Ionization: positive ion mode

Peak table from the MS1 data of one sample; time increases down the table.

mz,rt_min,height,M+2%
113.522,15.06,1.6e1,-
146.984,15.07,2.1e1,-
519.438,15.07,1.5e1,-
137.965,15.07,1.5e1,-
592.530,15.08,3.8e1,-
494.780,15.08,2.0e1,-
245.873,15.09,4.7e1,-
265.240,15.09,4.1e1,-
498.473,15.09,3.1e1,-
634.569,15.09,2.8e1,-
504.416,15.09,1.6e1,-
603.523,15.09,1.4e1,-
604.536,15.09,2.7e1,-
291.261,15.09,2.7e1,-
542.173,15.09,2.6e1,-
595.559,15.09,1.8e1,-
571.434,15.09,1.6e1,-
144.985,15.10,4.9e1,-
733.388,15.10,3.4e1,-
441.273,15.10,2.2e1,-
535.486,15.10,1.9e1,-
564.506,15.11,4.2e1,-
620.569,15.11,3.7e1,-
480.430,15.11,2.0e1,-
588.511,15.12,3.4e1,-
602.522,15.12,2.7e1,-
468.425,15.12,1.9e1,-
100.960,15.13,2.6e1,-
544.464,15.13,2.2e1,-
652.621,15.13,2.1e1,-
556.523,15.13,2.0e1,-
734.402,15.13,1.9e1,-
518.432,15.14,2.5e1,-
658.580,15.14,1.8e1,-
674.606,15.14,1.7e1,-
101.512,15.14,3.6e1,-
560.341,15.14,1.4e1,-
454.401,15.14,1.4e1,-
101.015,15.15,3.8e1,-
245.873,15.15,3.4e1,-
467.250,15.15,2.4e1,-
244.878,15.15,1.9e1,-
186.978,15.16,6.5e1,-
115.970,15.16,5.8e1,-
101.076,15.16,5.1e1,-
634.586,15.16,4.2e1,-
165.991,15.16,3.9e1,-
113.969,15.16,3.2e1,-
223.984,15.17,5.1e1,-
526.498,15.17,3.4e1,-
512.477,15.17,3.2e1,-
574.487,15.17,3.1e1,-
485.267,15.17,2.7e1,-
482.440,15.17,2.7e1,-
691.601,15.17,2.4e1,-
523.467,15.17,2.3e1,-
586.471,15.17,1.5e1,-
617.384,15.17,1.4e1,-
562.489,15.18,3.7e1,-
138.980,15.18,2.9e1,-
607.555,15.18,2.8e1,-
485.255,15.18,2.6e1,-
664.618,15.18,2.6e1,-
548.484,15.19,4.2e1,-
546.463,15.19,3.9e1,-
550.495,15.20,4.5e1,-
142.992,15.20,4.3e1,-
580.537,15.20,4.2e1,-
284.901,15.20,3.7e1,-
660.594,15.20,2.8e1,-
583.566,15.20,1.5e1,-
100.017,15.20,6.8e1,-
515.325,15.20,5.2e1,-
576.511,15.20,3.7e1,-
644.570,15.20,2.7e1,-
648.584,15.20,2.7e1,-
537.481,15.20,2.5e1,-
824.481,15.20,2.3e1,-
601.515,15.20,1.4e1,-
102.513,15.20,1.4e1,-
145.961,15.21,5.0e1,-
623.585,15.21,2.2e1,-
871.417,15.21,2.1e1,-
539.501,15.21,2.0e1,-
619.552,15.21,1.9e1,-
527.509,15.21,1.8e1,-
243.880,15.22,8.0e1,-
566.527,15.22,4.7e1,-
622.574,15.22,4.3e1,-
581.554,15.22,2.6e1,-
492.432,15.22,2.2e1,-
608.561,15.23,4.8e1,-
592.527,15.23,4.3e1,-
574.500,15.23,3.8e1,-
824.497,15.23,3.0e1,-
676.629,15.23,2.5e1,-
830.439,15.24,6.2e1,-
552.510,15.24,4.9e1,-
110.023,15.24,4.5e1,-
241.877,15.24,2.8e1,-
124.967,15.24,1.4e1,-
562.496,15.25,5.1e1,-
522.469,15.25,4.8e1,-
634.575,15.25,3.5e1,-
138.982,15.25,3.3e1,-
591.227,15.25,3.1e1,-
591.526,15.25,2.4e1,-
154.974,15.25,1.6e1,-
125.977,15.25,1.5e1,-
564.515,15.26,5.1e1,-
650.613,15.26,3.5e1,-
556.517,15.26,3.1e1,-
589.198,15.26,3.0e1,-
518.436,15.26,2.4e1,-
621.578,15.26,2.2e1,-
470.448,15.26,2.0e1,-
468.419,15.26,1.8e1,-
167.988,15.26,1.7e1,-
500.489,15.26,1.6e1,-
538.500,15.27,5.5e1,-
508.452,15.27,4.4e1,-
117.963,15.27,2.9e1,-
498.472,15.27,2.8e1,-
553.526,15.27,2.3e1,-
631.563,15.27,1.8e1,-
533.458,15.27,1.7e1,-
441.276,15.27,1.4e1,-
622.591,15.28,4.3e1,-
494.445,15.28,2.9e1,-
575.490,15.28,2.6e1,-
537.491,15.28,2.5e1,-
609.569,15.28,2.2e1,-
229.142,15.28,1.9e1,-
968.488,15.28,1.3e1,-
393.183,15.29,4.5e1,-
656.570,15.29,2.1e1,-
535.461,15.29,2.1e1,-
580.547,15.30,5.0e1,-
574.491,15.30,3.6e1,-
532.451,15.30,3.1e1,-
265.246,15.31,7.6e1,-
559.099,15.31,7.0e1,-
608.570,15.31,4.8e1,-
223.986,15.31,4.7e1,-
510.465,15.31,4.5e1,-
600.507,15.31,3.2e1,-
607.555,15.31,2.7e1,-
642.535,15.31,2.2e1,-
357.283,15.31,6.2e1,-
241.885,15.31,2.7e1,-
592.227,15.31,1.9e1,-
618.557,15.32,4.5e1,-
636.597,15.32,4.5e1,-
540.508,15.32,4.1e1,-
339.276,15.32,4.1e1,-
565.518,15.32,3.0e1,-
551.495,15.32,2.7e1,-
140.999,15.33,7.7e1,-
594.547,15.33,5.1e1,-
141.958,15.33,4.8e1,-
630.549,15.33,4.2e1,-
270.269,15.33,3.6e1,-
828.471,15.33,3.0e1,-
558.468,15.33,2.3e1,-
536.484,15.34,5.5e1,-
520.458,15.34,3.3e1,-
494.440,15.34,3.2e1,-
556.542,15.34,2.0e1,-
492.426,15.34,1.9e1,-
454.410,15.34,1.4e1,-
701.630,15.35,1.8e1,-
647.603,15.35,1.6e1,-
631.537,15.35,1.6e1,-
467.249,15.35,1.4e1,-
450.357,15.35,1.4e1,-
554.529,15.36,5.4e1,-
574.498,15.36,4.3e1,-
582.542,15.36,3.4e1,-
470.442,15.36,1.9e1,-
689.633,15.36,1.5e1,-
383.254,15.36,4.5e1,-
505.218,15.36,4.0e1,-
646.585,15.36,3.5e1,-
563.496,15.36,3.1e1,-
156.992,15.36,2.2e1,-
543.183,15.36,1.4e1,-
632.567,15.37,5.1e1,-
526.495,15.37,4.9e1,-
614.512,15.37,3.2e1,-
635.582,15.37,2.3e1,-
619.564,15.37,1.8e1,-
100.961,15.37,1.8e1,-
522.470,15.38,6.6e1,-
692.582,15.38,5.0e1,-
568.532,15.38,4.2e1,-
551.511,15.38,3.6e1,-
484.451,15.38,2.8e1,-
542.514,15.38,2.2e1,-
661.594,15.38,1.6e1,-
510.363,15.38,1.6e1,-
700.634,15.38,1.3e1,-
510.472,15.39,5.0e1,-
526.503,15.39,4.7e1,-
506.443,15.39,3.0e1,-
501.343,15.39,2.3e1,-
518.438,15.39,2.3e1,-
649.617,15.39,2.2e1,-
103.962,15.39,2.0e1,-
544.447,15.39,1.8e1,-
573.472,15.39,1.7e1,-
536.489,15.40,6.3e1,-
515.331,15.40,2.9e1,-
633.555,15.40,2.4e1,-
592.540,15.41,5.1e1,-
146.980,15.41,3.2e1,-
579.524,15.41,3.2e1,-
581.527,15.41,2.7e1,-
702.642,15.41,2.7e1,-
575.497,15.41,2.1e1,-
827.442,15.41,1.4e1,-
705.663,15.41,1.3e1,-
546.469,15.42,3.3e1,-
577.509,15.42,2.8e1,-
586.498,15.42,2.8e1,-
539.511,15.42,2.7e1,-
453.756,15.42,2.5e1,-
700.613,15.42,2.2e1,-
659.596,15.42,2.2e1,-
508.237,15.42,2.1e1,-
555.545,15.42,1.8e1,-
383.261,15.42,5.8e1,-
512.482,15.42,3.3e1,-
245.877,15.42,3.1e1,-
674.615,15.42,2.9e1,-
532.447,15.42,2.8e1,-
167.987,15.42,1.7e1,-
696.609,15.42,1.3e1,-
650.610,15.43,4.7e1,-
646.580,15.43,4.2e1,-
113.965,15.43,2.6e1,-
527.507,15.43,2.3e1,-
691.625,15.43,1.8e1,-
497.451,15.43,1.7e1,-
718.646,15.43,1.6e1,-
538.497,15.44,7.4e1,-
562.491,15.44,5.9e1,-
566.530,15.44,5.4e1,-
484.460,15.44,3.0e1,-
505.229,15.44,2.9e1,-
482.438,15.44,2.4e1,-
513.479,15.44,1.5e1,-
284.903,15.45,2.9e1,-
337.268,15.45,1.4e1,-
564.506,15.46,7.7e1,-
618.548,15.46,4.3e1,-
551.496,15.46,3.2e1,-
603.523,15.46,2.3e1,-
511.483,15.46,2.1e1,-
507.241,15.47,4.8e1,-
632.572,15.47,4.8e1,-
145.959,15.47,4.2e1,-
648.603,15.47,3.8e1,-
616.547,15.47,3.7e1,-
714.644,15.47,2.1e1,-
158.958,15.47,1.7e1,-
927.161,15.47,1.6e1,-
730.666,15.47,1.4e1,-
641.555,15.47,1.3e1,-
608.571,15.47,5.6e1,-
540.519,15.47,4.9e1,-
624.594,15.47,4.4e1,-
223.983,15.47,3.9e1,-
556.534,15.47,2.4e1,-
558.464,15.47,2.4e1,-
733.404,15.47,2.4e1,-
518.449,15.47,1.9e1,-
647.577,15.47,1.7e1,-
729.364,15.48,7.7e1,-
590.530,15.48,6.6e1,-
144.984,15.48,5.8e1,-
496.461,15.48,3.3e1,-
549.486,15.48,2.3e1,-
688.620,15.49,2.8e1,-
545.440,15.49,1.9e1,-
447.227,15.49,1.6e1,-
526.506,15.50,5.0e1,-
686.622,15.50,2.2e1,-
423.287,15.51,7.2e1,-
578.519,15.51,6.4e1,-
141.960,15.51,5.5e1,-
500.472,15.51,2.7e1,-
427.272,15.51,2.6e1,-
600.514,15.51,2.5e1,-
597.569,15.51,2.1e1,-
334.295,15.52,4.9e1,-
572.486,15.52,3.3e1,-
672.600,15.52,3.0e1,-
583.567,15.52,2.0e1,-
313.896,15.52,1.7e1,-
679.607,15.52,1.5e1,-
664.614,15.53,3.5e1,-
572.472,15.53,2.9e1,-
494.437,15.53,2.3e1,-
716.630,15.53,2.3e1,-
484.451,15.53,2.3e1,-
521.464,15.53,2.1e1,-
114.020,15.53,1.9e1,-
286.897,15.53,1.6e1,-
497.473,15.53,1.5e1,-
479.258,15.53,1.4e1,-
604.530,15.53,7.2e1,-
524.483,15.53,5.9e1,-
145.956,15.53,4.1e1,-
520.449,15.53,3.5e1,-
703.634,15.53,1.7e1,-
182.965,15.54,5.5e1,-
567.527,15.54,4.3e1,-
658.584,15.54,3.7e1,-
496.448,15.54,3.5e1,-
546.464,15.54,3.4e1,-
494.447,15.54,3.3e1,-
549.477,15.54,2.9e1,-
468.436,15.54,2.0e1,-
102.133,15.54,1.6e1,-
337.262,15.55,1.8e1,-
620.564,15.56,6.0e1,-
607.557,15.56,3.5e1,-
103.964,15.56,1.6e1,-
568.543,15.57,5.1e1,-
586.497,15.57,3.5e1,-
732.669,15.57,1.6e1,-
102.093,15.57,1.5e1,-
593.231,15.58,5.5e1,-
534.468,15.58,4.5e1,-
623.575,15.58,3.5e1,-
542.521,15.58,2.6e1,-
511.478,15.58,2.5e1,-
670.572,15.58,2.3e1,-
527.493,15.58,2.2e1,-
454.405,15.58,1.5e1,-
513.475,15.58,1.4e1,-
562.495,15.58,6.8e1,-
636.593,15.58,6.4e1,-
610.592,15.58,5.1e1,-
662.613,15.58,4.1e1,-
523.465,15.58,2.8e1,-
647.588,15.58,2.5e1,-
496.260,15.58,2.4e1,-
938.500,15.58,2.0e1,-
629.540,15.58,2.0e1,-
726.627,15.58,1.4e1,-
600.372,15.59,7.3e1,-
632.566,15.59,5.2e1,-
186.981,15.59,4.8e1,-
510.468,15.59,4.6e1,-
100.016,15.59,3.9e1,-
241.879,15.59,1.4e1,-
140.998,15.60,6.6e1,-
599.372,15.60,6.0e1,-
548.482,15.60,5.7e1,-
574.497,15.60,4.4e1,-
605.538,15.60,3.5e1,-
674.611,15.60,3.1e1,-
622.580,15.61,7.0e1,-
599.361,15.61,5.5e1,-
650.621,15.61,4.4e1,-
383.247,15.61,3.9e1,-
633.377,15.61,3.1e1,-
702.639,15.61,2.9e1,-
618.374,15.61,2.5e1,-
524.480,15.62,6.0e1,-
565.525,15.62,3.9e1,-
505.222,15.62,3.0e1,-
146.985,15.62,2.7e1,-
637.600,15.62,2.3e1,-
470.442,15.62,2.1e1,-
509.457,15.62,2.0e1,-
653.622,15.62,2.0e1,-
581.536,15.63,4.0e1,-
591.515,15.63,3.3e1,-
563.503,15.63,2.7e1,-
284.900,15.63,2.1e1,-
730.668,15.63,1.8e1,-
512.477,15.64,4.9e1,-
482.437,15.64,3.8e1,-
615.361,15.64,2.4e1,-
518.436,15.64,2.2e1,-
521.443,15.64,1.7e1,-
514.496,15.64,1.6e1,-
550.498,15.64,7.6e1,-
508.449,15.64,3.9e1,-
633.570,15.64,2.9e1,-
165.993,15.64,2.8e1,-
584.576,15.64,2.3e1,-
568.407,15.64,1.9e1,-
530.434,15.64,1.4e1,-
588.509,15.65,5.3e1,-
549.477,15.65,3.3e1,-
690.629,15.65,3.2e1,-
544.453,15.65,2.2e1,-
